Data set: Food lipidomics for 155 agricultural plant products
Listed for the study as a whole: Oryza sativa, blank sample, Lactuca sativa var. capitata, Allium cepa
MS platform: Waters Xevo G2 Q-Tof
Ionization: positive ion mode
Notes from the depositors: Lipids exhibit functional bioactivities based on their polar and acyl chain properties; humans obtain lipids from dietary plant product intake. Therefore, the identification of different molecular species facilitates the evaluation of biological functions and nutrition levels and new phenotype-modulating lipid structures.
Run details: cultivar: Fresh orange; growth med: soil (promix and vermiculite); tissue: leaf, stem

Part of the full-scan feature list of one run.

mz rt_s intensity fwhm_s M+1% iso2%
139.044 134 3.3e2 3 - -
690.503 136 6.0e2 2 - -
662.436 136 9.6e2 4 - -
856.532 136 3.8e2 8 - -
356.282 136 3.6e2 6 - -
185.120 137 1.1e3 4 - -
332.280 137 8.6e2 4 - -
453.308 137 4.5e2 7 - -
720.487 138 6.3e2 5 - -
767.508 139 1.4e3 7 - -
772.480 139 7.8e2 6 - -
769.489 139 5.6e2 3 - -
692.461 139 3.2e2 4 - -
747.406 140 1.2e3 5 62 -
740.491 140 1.2e3 3 - -
842.565 140 5.9e2 5 - -
710.457 140 5.5e2 5 - -
531.405 140 5.4e2 5 - -
646.450 141 6.4e2 7 - -
690.515 141 5.2e2 8 - -
715.474 141 5.0e2 6 - -
991.574 141 4.3e2 5 - -
647.465 141 4.1e2 6 - -
814.540 141 3.6e2 9 - -
780.520 142 4.5e2 4 - -
541.380 143 1.2e3 3 44 -
560.400 143 9.2e2 6 - -
987.610 143 4.7e2 7 44 -
313.272 143 1.2e3 6 - -
703.449 143 7.2e2 2 - -
580.398 143 6.2e2 5 - -
690.500 143 5.0e2 4 - -
660.413 143 4.6e2 5 - -
114.092 143 3.2e2 7 - -
179.072 144 1.1e3 3 - -
1002.594 144 7.3e2 5 - -
391.280 144 4.3e2 11 - -
619.429 144 6.5e2 4 - -
147.933 145 1.0e3 8 - -
773.515 145 9.5e2 6 - -
524.368 145 5.4e2 7 - -
777.484 145 4.7e2 4 76 -
525.376 145 3.4e2 4 - -
582.402 145 3.2e2 3 - -
854.506 145 4.8e2 5 - -
737.480 146 5.9e2 6 - -
188.956 146 5.6e2 11 - -
774.507 146 4.6e2 2 - -
285.228 147 5.8e2 3 - -
602.325 147 3.6e2 6 - -
144.984 147 3.1e2 12 - -
336.327 147 9.4e2 7 - -
207.162 147 4.2e2 3 - -
221.157 148 5.9e2 7 - -
696.479 149 1.4e3 6 - -
714.501 149 4.7e2 8 - -
791.521 150 6.4e2 6 - -
600.268 150 3.3e2 6 - -
748.480 151 1.3e3 4 - -
643.473 151 3.2e2 8 - -
600.323 152 9.4e2 10 - -
654.437 152 8.3e2 5 - -
409.330 152 7.5e2 5 - -
623.412 152 6.3e2 5 - -
149.024 152 3.5e2 15 - -
678.476 152 1.3e3 8 48 -
228.197 152 9.1e2 9 - -
352.321 152 6.0e2 8 - -
865.574 152 4.1e2 8 - -
473.336 152 3.8e2 8 - -
728.503 153 1.0e3 8 - -
147.044 153 8.5e2 5 - -
728.469 153 8.5e2 7 - -
568.409 153 5.2e2 6 - -
283.205 153 5.2e2 6 - -
497.370 153 4.8e2 6 - -
508.364 153 3.9e2 3 - -
617.417 154 1.4e3 5 - -
167.107 154 6.2e2 10 - -
491.348 154 4.4e2 6 - -
542.401 154 3.8e2 5 - -
716.520 154 3.1e2 21 - -
636.427 155 1.2e3 7 35 -
609.450 155 8.2e2 10 - -
798.478 155 8.0e2 4 - -
188.961 155 5.0e2 13 - -
812.550 155 4.5e2 5 - -
415.303 156 1.4e3 5 - -
1078.219 156 1.2e3 5 - -
171.148 156 6.6e2 3 - -
711.463 156 5.0e2 7 - -
308.294 156 4.0e2 5 - -
645.423 156 3.7e2 10 - -
714.486 156 3.2e2 9 - -
627.456 157 8.5e2 8 - -
1004.541 157 5.0e2 3 - -
830.477 157 4.0e2 5 - -
271.274 157 4.0e2 4 - -
820.540 157 3.3e2 5 - -
826.578 157 1.3e3 3 - -
349.270 158 6.9e2 4 - -
790.529 158 3.6e2 15 - -
715.512 158 3.2e2 6 - -
111.116 158 3.9e2 3 - -
375.270 160 1.2e3 5 - -
690.514 160 8.1e2 4 - -
283.207 161 4.8e2 6 - -
600.323 161 4.3e2 6 - -
299.200 161 4.1e2 6 - -
605.440 161 3.4e2 9 - -
968.592 162 1.3e3 6 - -
270.244 162 8.7e2 5 - -
602.299 162 7.3e2 8 - -
301.214 162 5.9e2 8 - -
612.463 162 4.6e2 7 - -
611.454 162 4.3e2 8 - -
512.392 164 1.3e3 6 - -
991.556 164 9.0e2 6 71 -
975.566 164 8.6e2 8 47 -
211.166 164 8.5e2 6 - -
789.509 164 5.7e2 12 - -
935.583 164 4.4e2 6 - -
567.386 164 3.6e2 8 - -
823.534 165 1.4e3 8 - -
328.320 165 7.9e2 19 - -
792.511 165 6.0e2 11 - -
973.529 165 4.0e2 3 - -
111.090 165 3.1e2 11 - -
842.551 166 1.0e3 5 - -
794.534 166 7.7e2 6 44 -
801.509 166 4.5e2 7 - -
788.534 166 3.3e2 10 - -
741.462 167 1.3e3 5 - -
565.396 167 4.5e2 8 - -
690.505 167 3.9e2 9 - -
830.557 167 3.7e2 4 - -
757.463 168 1.1e3 4 - -
793.510 168 6.0e2 7 - -
831.498 168 5.5e2 6 - -
569.451 168 4.9e2 4 - -
843.526 168 4.5e2 6 - -
714.509 169 8.2e2 2 - -
440.781 169 3.8e2 7 - -
858.242 170 9.1e2 4 - -
858.492 170 8.4e2 5 - -
181.160 170 8.2e2 4 - -
149.932 170 7.6e2 16 - -
226.185 170 3.1e2 4 - -
175.148 171 9.9e2 4 - -
209.158 171 3.8e2 6 - -
568.430 171 3.6e2 3 - -
432.786 172 1.1e3 9 - -
184.075 172 8.8e2 14 - -
211.170 172 6.2e2 5 - -
149.027 172 4.6e2 14 - -
301.218 172 4.3e2 5 - -
585.422 173 1.3e3 11 - -
341.304 173 6.7e2 5 - -
491.356 173 6.3e2 13 46 -
601.285 173 5.0e2 6 - -
437.326 173 4.1e2 5 - -
688.479 173 4.0e2 7 - -
432.794 173 1.1e3 5 - -
814.553 173 3.9e2 11 - -
678.444 173 3.1e2 6 - -
970.604 174 9.4e2 5 - -
442.295 174 9.2e2 7 - -
972.624 174 3.4e2 4 - -
818.543 174 1.1e3 6 37 -
421.323 174 1.1e3 4 - -
812.545 174 1.0e3 10 - -
441.782 174 9.0e2 6 - -
412.780 174 7.0e2 8 - -
350.263 174 5.9e2 5 - -
988.626 174 4.8e2 2 - -
517.345 175 6.3e2 4 - -
795.509 175 5.1e2 7 - -
759.489 175 3.2e2 9 - -
379.257 176 4.8e2 8 - -
379.263 178 1.1e3 10 - -
737.494 178 9.5e2 9 - -
828.563 178 7.1e2 8 - -
335.261 178 6.8e2 7 - -
779.526 178 6.3e2 6 - -
811.558 178 6.0e2 9 - -
820.548 178 4.6e2 9 - -
188.956 179 6.9e2 12 - -
847.531 179 6.0e2 7 - -
491.375 181 6.6e2 10 - -
628.451 181 6.1e2 9 - -
171.147 182 4.0e2 15 - -
599.385 183 7.1e2 9 - -
437.337 183 4.0e2 10 - -
566.369 183 3.3e2 15 - -
758.559 183 3.2e2 12 - -
414.277 184 7.9e2 8 - -
118.088 184 6.0e2 15 - -
828.579 184 5.6e2 6 - -
751.538 184 4.0e2 5 - -
788.480 186 1.2e3 8 - -
170.130 186 5.6e2 13 - -
280.169 186 5.0e2 9 - -
449.341 187 9.2e2 9 - -
568.451 187 7.7e2 11 - -
512.385 187 4.8e2 6 - -
129.106 187 4.6e2 6 - -
708.510 187 3.2e2 8 - -
190.952 187 3.1e2 12 - -
831.518 189 9.6e2 9 - -
813.534 189 6.8e2 9 - -
799.577 189 6.2e2 9 - -
789.554 189 4.3e2 9 - -
147.044 190 1.3e3 6 - -
565.416 190 7.1e2 5 - -
770.521 190 5.9e2 14 - -
511.395 190 5.2e2 9 - -
480.373 190 4.7e2 9 - -
333.259 191 7.8e2 8 - -
853.574 191 5.7e2 9 - -
629.485 191 4.8e2 8 - -
788.565 191 3.4e2 7 - -
322.265 192 1.4e3 4 - -
861.478 192 9.8e2 7 - -
479.377 192 6.2e2 5 - -
779.551 192 6.0e2 9 - -
331.268 192 4.9e2 8 - -
757.535 192 4.9e2 8 - -
782.524 193 1.0e3 7 - -
409.330 193 9.1e2 7 - -
596.470 193 7.8e2 5 - -
190.957 193 5.4e2 14 - -
188.960 193 5.4e2 26 - -
688.484 193 5.0e2 7 - -
393.270 193 4.2e2 16 - -
825.566 193 3.3e2 10 - -
413.362 195 1.4e3 8 - -
434.303 195 3.7e2 9 - -
118.084 196 4.9e2 6 - -
443.810 196 4.9e2 5 - -
435.809 196 3.7e2 9 - -
824.583 196 3.5e2 6 - -
311.275 197 5.9e2 3 - -
713.529 197 5.7e2 5 - -
435.817 197 4.1e2 7 - -
615.495 197 1.4e3 3 - -
778.545 197 6.6e2 6 - -
727.519 197 3.5e2 3 - -
758.582 197 8.7e2 3 - -
842.584 197 4.0e2 12 - -
835.521 197 3.4e2 1 - -
780.550 197 3.2e2 5 - -
714.508 197 9.0e2 14 68 -
812.575 197 6.9e2 21 - -
441.794 197 6.1e2 4 - -
817.553 197 5.5e2 2 - -
190.960 197 5.3e2 15 - -
814.561 197 4.4e2 3 - -
716.495 197 3.5e2 4 - -
597.410 198 1.3e3 3 46 28
760.490 198 9.4e2 3 - -
777.549 198 7.1e2 3 - -
775.565 198 6.3e2 5 - -
1172.839 198 5.8e2 1 - -
569.433 198 5.1e2 2 - -
139.148 198 4.9e2 2 - -
590.479 198 4.2e2 1 - -
304.265 198 3.2e2 3 - -
751.534 198 1.2e3 2 - -
690.505 198 1.0e3 21 - -
816.581 198 8.5e2 5 - -
540.430 198 6.2e2 3 - -
184.074 198 5.2e2 6 - -
756.565 198 4.3e2 10 - -
782.509 199 9.9e2 3 - -
720.495 199 8.2e2 4 - -
842.569 199 4.3e2 3 - -
377.285 199 3.8e2 8 - -
331.277 199 3.8e2 2 - -
389.135 199 3.7e2 2 - -
767.489 199 1.2e3 6 - -
713.502 199 4.0e2 5 - -
841.548 200 7.8e2 10 - -
405.282 200 5.0e2 7 - -
840.615 200 4.0e2 5 - -
794.550 200 3.6e2 14 - -
688.479 201 8.0e2 5 - -
334.265 201 6.9e2 6 - -
339.274 202 1.4e3 6 - -
410.281 202 4.2e2 8 - -
409.792 202 4.0e2 8 - -
822.536 202 3.9e2 12 - -
952.593 203 1.0e3 9 - -
712.486 203 6.8e2 16 - -
715.511 203 6.5e2 9 58 -
413.802 206 1.2e3 14 - -
322.266 206 6.1e2 13 - -
333.261 208 1.3e3 8 - -
175.154 208 9.6e2 8 - -
267.213 208 7.0e2 17 - -
611.462 208 3.4e2 18 - -
793.544 209 7.4e2 17 - -
750.502 209 7.3e2 20 - -
752.531 214 1.1e3 17 - -
445.363 214 9.4e2 13 - -
716.527 218 6.1e2 9 - -
391.289 220 8.4e2 20 - -
149.930 220 4.1e2 24 - -
1461.002 222 1.0e3 18 - -
1475.024 224 7.2e2 11 - -
686.481 229 1.3e3 9 - -
711.501 229 9.7e2 21 - -
427.376 229 6.7e2 9 - -
712.496 231 1.4e3 26 - -
190.956 231 4.8e2 17 - -
1468.056 233 1.1e3 11 - -
848.598 233 3.3e2 17 - -
425.797 235 1.2e3 22 - -
808.564 238 1.2e3 26 - -
850.592 238 1.0e3 22 - -
757.693 238 6.8e2 8 - -
1473.059 240 1.5e3 8 - -
1507.063 240 1.1e3 22 - -
1456.069 240 1.1e3 15 - -
748.549 240 7.9e2 11 - -
188.955 240 4.7e2 22 - -
149.934 242 5.1e2 19 - -
1484.060 244 7.4e2 10 - -
601.506 244 7.2e2 17 - -
826.602 246 1.1e3 13 - -
713.515 246 6.3e2 21 - -
1446.055 248 1.2e3 7 - -
1536.138 248 8.1e2 13 - -
1567.179 248 6.4e2 17 - -
851.582 248 5.9e2 17 - -
758.072 248 3.7e2 23 - -
184.074 250 1.0e3 32 - -
1498.107 253 1.5e3 10 - -
1508.092 253 1.4e3 8 - -
921.563 253 5.0e2 15 - -
1456.049 253 3.9e2 19 - -
1545.137 255 8.6e2 12 - -
1459.097 255 7.1e2 13 - -
949.576 255 3.2e2 11 - -
1527.126 257 1.4e3 11 - -
1458.064 257 8.9e2 6 - -
826.598 261 1.2e3 12 - -
927.542 261 9.0e2 10 - -
413.801 263 9.8e2 25 - -
733.552 263 8.1e2 10 - -
603.533 263 6.8e2 6 - -
118.089 263 4.6e2 12 - -
171.147 263 3.4e2 38 - -
601.519 267 1.1e3 10 - -
570.439 269 1.3e3 14 - -
760.485 269 1.3e3 16 - -
951.521 269 9.8e2 6 - -
801.636 269 6.5e2 8 - -
886.556 269 5.5e2 12 - -
551.433 271 1.3e3 7 - -
149.931 271 8.9e2 46 - -
804.580 273 4.9e2 12 - -
715.497 273 3.6e2 14 - -
714.503 275 8.8e2 26 - -
748.600 275 4.1e2 9 - -
790.638 275 3.8e2 15 - -
405.371 277 1.1e3 9 - -
988.711 277 7.5e2 9 - -
620.533 277 5.5e2 5 - -
964.597 277 4.1e2 12 - -
391.281 278 7.1e2 43 - -
446.379 278 6.3e2 11 - -
809.579 279 8.5e2 8 - -
787.500 279 7.5e2 10 - -
892.524 279 6.6e2 13 - -
938.724 279 4.9e2 10 - -
710.482 279 3.4e2 9 - -
808.597 280 1.3e3 8 - -
691.510 280 4.2e2 24 - -
787.454 280 4.1e2 8 - -
715.507 280 4.1e2 5 - -
712.498 281 5.0e2 6 - -
568.415 283 9.6e2 19 - -
930.502 283 4.1e2 8 - -
886.559 284 1.1e3 12 - -
810.613 284 5.0e2 27 - -
621.548 284 4.5e2 9 - -
623.546 284 3.4e2 11 - -
570.437 286 1.3e3 18 - -
622.550 286 1.1e3 12 - -
772.585 286 9.1e2 8 - -
621.522 288 4.6e2 10 - -
840.632 288 3.3e2 9 - -
575.485 291 6.6e2 13 - -
805.563 291 5.1e2 8 - -
570.445 292 8.6e2 8 - -
147.932 292 7.3e2 73 - -
446.371 292 6.2e2 11 - -
339.287 292 4.8e2 15 - -
760.493 292 3.7e2 11 - -
392.291 292 3.6e2 17 - -
